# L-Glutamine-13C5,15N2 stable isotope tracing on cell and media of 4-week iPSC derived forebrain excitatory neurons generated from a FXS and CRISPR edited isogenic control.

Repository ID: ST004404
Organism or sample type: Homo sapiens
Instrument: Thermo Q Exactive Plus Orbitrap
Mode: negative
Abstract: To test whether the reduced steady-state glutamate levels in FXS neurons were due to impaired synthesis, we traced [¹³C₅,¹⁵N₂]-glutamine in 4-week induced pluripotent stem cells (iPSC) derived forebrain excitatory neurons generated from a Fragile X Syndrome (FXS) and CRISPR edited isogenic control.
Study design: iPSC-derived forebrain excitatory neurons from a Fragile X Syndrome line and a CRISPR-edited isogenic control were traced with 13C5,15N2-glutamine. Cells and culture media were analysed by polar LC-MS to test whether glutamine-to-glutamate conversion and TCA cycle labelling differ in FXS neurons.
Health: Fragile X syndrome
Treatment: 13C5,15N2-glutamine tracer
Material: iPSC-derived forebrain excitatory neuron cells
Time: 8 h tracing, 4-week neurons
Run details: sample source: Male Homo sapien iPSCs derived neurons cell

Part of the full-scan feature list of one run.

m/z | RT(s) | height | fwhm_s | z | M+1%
199.081 | 50 | 1.3e5 | 22 | - | -
207.052 | 50 | 1.2e5 | 6 | - | -
181.072 | 50 | 1.2e5 | 17 | - | -
108.027 | 50 | 1.0e5 | 9 | - | -
209.067 | 50 | 9.3e4 | 6 | - | -
192.041 | 50 | 9.1e4 | 6 | - | -
195.067 | 51 | 1.8e5 | 22 | - | -
163.069 | 51 | 1.5e5 | 16 | - | -
120.043 | 51 | 1.4e5 | 13 | - | -
178.025 | 51 | 1.0e5 | 12 | - | -
166.025 | 51 | 9.1e4 | 12 | - | -
107.037 | 53 | 2.6e5 | 4 | - | -
95.979 | 53 | 1.0e5 | 12 | - | -
91.039 | 54 | 1.0e5 | 7 | - | -
154.946 | 54 | 1.0e5 | 6 | - | -
80.010 | 54 | 9.8e4 | 6 | - | -
134.046 | 56 | 6.9e5 | 7 | - | -
121.028 | 56 | 3.8e5 | 12 | - | -
143.070 | 56 | 1.3e5 | 7 | - | -
100.984 | 56 | 1.1e5 | 27 | - | -
171.102 | 57 | 1.7e5 | 14 | - | -
158.081 | 57 | 1.2e5 | 13 | - | -
148.087 | 58 | 1.4e5 | 7 | - | -
106.036 | 60 | 3.5e5 | 7 | - | -
137.058 | 60 | 2.1e5 | 4 | - | -
202.109 | 60 | 1.9e5 | 7 | - | -
101.982 | 60 | 1.8e5 | 4 | - | -
185.070 | 60 | 1.5e5 | 9 | - | -
162.054 | 60 | 1.2e5 | 7 | - | -
82.048 | 60 | 1.1e5 | 10 | - | -
266.080 | 60 | 1.2e5 | 6 | - | -
229.120 | 61 | 1.3e5 | 4 | - | -
236.079 | 61 | 1.2e5 | 4 | - | -
223.083 | 61 | 1.2e5 | 4 | - | -
283.107 | 61 | 9.9e4 | 4 | - | -
225.053 | 61 | 9.5e4 | 4 | - | -
121.027 | 64 | 4.2e5 | 20 | - | -
231.100 | 64 | 3.1e5 | 23 | - | -
294.111 | 64 | 2.4e5 | 28 | - | -
290.116 | 64 | 1.6e5 | 34 | - | -
309.122 | 64 | 1.5e5 | 7 | - | -
262.095 | 64 | 1.3e5 | 7 | - | -
256.103 | 64 | 1.1e5 | 4 | - | -
221.058 | 64 | 1.1e5 | 4 | - | -
324.122 | 64 | 1.0e5 | 4 | - | -
176.057 | 66 | 7.6e5 | 50 | - | -
176.046 | 66 | 7.5e5 | 67 | - | -
193.072 | 66 | 7.5e5 | 67 | - | -
182.046 | 66 | 6.4e5 | 45 | - | -
144.019 | 66 | 6.3e5 | 50 | - | -
172.051 | 66 | 6.1e5 | 59 | - | -
190.062 | 66 | 5.7e5 | 50 | - | -
123.030 | 66 | 5.4e5 | 47 | - | -
149.035 | 66 | 5.2e5 | 52 | - | -
85.003 | 66 | 4.1e5 | 7 | - | -
207.088 | 66 | 3.8e5 | 45 | - | -
141.066 | 66 | 3.7e5 | 75 | - | -
141.020 | 66 | 3.7e5 | 36 | - | -
137.054 | 66 | 3.5e5 | 50 | - | -
227.068 | 66 | 3.5e5 | 14 | - | -
216.052 | 66 | 3.2e5 | 67 | - | -
127.014 | 66 | 2.9e5 | 43 | - | -
174.030 | 66 | 2.4e5 | 20 | - | -
142.061 | 66 | 2.4e5 | 14 | - | -
205.109 | 66 | 2.2e5 | 52 | - | -
192.041 | 66 | 2.2e5 | 36 | - | -
129.029 | 66 | 2.2e5 | 7 | - | -
207.052 | 66 | 2.1e5 | 36 | - | -
198.042 | 66 | 2.1e5 | 37 | - | -
96.019 | 66 | 2.0e5 | 16 | - | -
165.066 | 66 | 1.6e5 | 20 | - | -
235.083 | 66 | 1.6e5 | 12 | - | -
192.052 | 66 | 1.5e5 | 7 | - | -
246.063 | 66 | 1.3e5 | 4 | - | -
234.063 | 66 | 1.3e5 | 6 | - | -
242.116 | 66 | 1.1e5 | 9 | - | -
199.073 | 67 | 8.7e5 | 67 | - | -
151.061 | 67 | 8.7e5 | 69 | - | -
98.035 | 67 | 8.6e5 | 50 | - | -
135.019 | 67 | 7.4e5 | 50 | - | -
84.027 | 67 | 5.6e5 | 45 | - | -
84.019 | 67 | 5.6e5 | 12 | - | -
201.089 | 67 | 5.3e5 | 43 | - | -
109.003 | 67 | 5.2e5 | 45 | - | -
93.044 | 67 | 5.0e5 | 66 | - | -
95.060 | 67 | 5.0e5 | 80 | - | -
100.003 | 67 | 4.7e5 | 45 | - | -
219.088 | 67 | 4.6e5 | 65 | - | -
126.030 | 67 | 4.0e5 | 50 | - | -
121.003 | 67 | 3.9e5 | 23 | - | -
178.072 | 67 | 3.8e5 | 34 | - | -
72.992 | 67 | 3.4e5 | 50 | - | -
179.093 | 67 | 3.3e5 | 50 | - | -
96.032 | 67 | 3.1e5 | 29 | - | -
188.082 | 67 | 2.9e5 | 36 | - | -
80.000 | 67 | 2.8e5 | 9 | - | -
112.998 | 67 | 2.6e5 | 14 | - | -
153.066 | 67 | 2.5e5 | 27 | - | -
181.072 | 67 | 2.3e5 | 34 | - | -
174.086 | 67 | 2.3e5 | 23 | - | -
154.025 | 67 | 2.2e5 | 16 | - | -
178.081 | 67 | 2.2e5 | 12 | - | -
126.066 | 67 | 1.9e5 | 27 | - | -
162.041 | 67 | 1.8e5 | 14 | - | -
105.032 | 67 | 1.7e5 | 27 | - | -
202.081 | 67 | 1.6e5 | 6 | - | -
195.052 | 67 | 1.5e5 | 12 | - | -
165.030 | 67 | 1.4e5 | 11 | - | -
293.116 | 67 | 1.4e5 | 4 | - | -
250.093 | 67 | 1.2e5 | 4 | 1 | 9
230.088 | 67 | 1.1e5 | 4 | - | -
117.045 | 69 | 6.7e5 | 50 | - | -
213.078 | 69 | 5.7e5 | 67 | - | -
180.077 | 69 | 5.3e5 | 46 | - | -
189.041 | 69 | 5.0e5 | 36 | - | -
121.059 | 69 | 4.8e5 | 67 | - | -
119.043 | 69 | 3.8e5 | 73 | - | -
106.036 | 69 | 3.7e5 | 6 | - | -
197.058 | 69 | 3.6e5 | 27 | - | -
182.056 | 69 | 3.2e5 | 16 | - | -
192.088 | 69 | 2.8e5 | 43 | - | -
129.045 | 69 | 2.8e5 | 69 | - | -
201.041 | 69 | 2.2e5 | 23 | - | -
208.062 | 69 | 2.2e5 | 17 | - | -
166.025 | 69 | 2.0e5 | 10 | - | -
129.031 | 69 | 1.9e5 | 19 | - | -
106.045 | 69 | 1.8e5 | 12 | - | -
178.098 | 69 | 1.5e5 | 13 | - | -
268.121 | 69 | 1.0e5 | 4 | - | -
106.048 | 70 | 4.4e5 | 7 | - | -
137.058 | 70 | 2.6e5 | 9 | - | -
145.059 | 70 | 2.6e5 | 75 | - | -
108.027 | 70 | 1.9e5 | 22 | - | -
209.067 | 70 | 1.7e5 | 17 | - | -
162.959 | 71 | 1.9e5 | 20 | - | -
188.046 | 73 | 2.6e5 | 60 | - | -
211.081 | 73 | 2.1e5 | 11 | - | -
143.047 | 73 | 1.4e5 | 7 | - | -
238.093 | 73 | 1.3e5 | 7 | - | -
243.064 | 73 | 1.2e5 | 11 | - | -
233.079 | 73 | 1.2e5 | 4 | - | -
224.069 | 73 | 1.2e5 | 10 | - | -
115.029 | 74 | 7.2e5 | 59 | - | -
190.081 | 74 | 2.2e5 | 34 | - | -
204.077 | 74 | 1.4e5 | 13 | - | -
229.092 | 74 | 1.1e5 | 14 | - | -
295.095 | 74 | 1.0e5 | 4 | - | -
273.075 | 74 | 9.3e4 | 4 | - | -
134.046 | 76 | 8.0e5 | 7 | - | -
106.048 | 76 | 5.0e5 | 11 | - | -
93.019 | 76 | 1.7e5 | 22 | - | -
323.138 | 76 | 1.1e5 | 9 | - | -
237.099 | 76 | 1.1e5 | 4 | - | -
243.089 | 76 | 1.0e5 | 4 | - | -
115.050 | 77 | 6.1e5 | 80 | - | -
132.029 | 77 | 3.9e5 | 16 | - | -
83.032 | 77 | 3.1e5 | 26 | - | -
142.061 | 77 | 1.8e5 | 6 | - | -
115.039 | 77 | 1.7e5 | 16 | - | -
130.050 | 77 | 1.5e5 | 6 | - | -
96.027 | 77 | 1.2e5 | 6 | - | -
106.036 | 79 | 3.8e5 | 11 | - | -
128.932 | 79 | 1.9e5 | 27 | - | -
126.055 | 79 | 1.5e5 | 7 | - | -
131.009 | 79 | 1.3e5 | 6 | - | -
171.102 | 79 | 1.3e5 | 7 | - | -
178.098 | 79 | 1.2e5 | 6 | - | -
251.105 | 80 | 4.9e5 | 49 | - | -
264.100 | 80 | 3.9e5 | 23 | - | -
240.100 | 80 | 3.3e5 | 8 | - | -
84.044 | 80 | 2.6e5 | 73 | - | -
173.065 | 80 | 2.5e5 | 33 | - | -
235.074 | 80 | 2.5e5 | 4 | - | -
254.116 | 80 | 2.3e5 | 30 | - | -
273.111 | 80 | 2.1e5 | 14 | - | -
238.109 | 80 | 1.9e5 | 29 | - | -
308.127 | 80 | 1.8e5 | 34 | - | -
271.132 | 80 | 1.7e5 | 36 | - | -
232.120 | 80 | 1.6e5 | 24 | - | -
283.132 | 80 | 1.6e5 | 24 | - | -
234.063 | 80 | 1.4e5 | 11 | - | -
258.111 | 80 | 1.3e5 | 11 | - | -
333.122 | 80 | 1.2e5 | 4 | - | -
247.095 | 80 | 1.2e5 | 7 | - | -
267.111 | 80 | 1.2e5 | 4 | - | -
268.084 | 80 | 1.1e5 | 4 | - | -
242.116 | 80 | 1.1e5 | 13 | - | -
274.095 | 80 | 1.1e5 | 4 | - | -
239.094 | 80 | 1.1e5 | 4 | - | -
154.061 | 83 | 5.8e5 | 67 | - | -
215.105 | 83 | 3.1e5 | 34 | - | -
112.014 | 83 | 1.8e5 | 13 | - | -
96.019 | 83 | 1.8e5 | 10 | - | -
151.014 | 83 | 1.4e5 | 10 | - | -
221.058 | 83 | 1.4e5 | 4 | - | -
215.076 | 83 | 1.3e5 | 7 | - | -
206.104 | 83 | 1.2e5 | 6 | - | -
272.116 | 83 | 1.2e5 | 9 | - | -
255.064 | 83 | 9.9e4 | 4 | - | -
170.071 | 84 | 3.8e5 | 36 | - | -
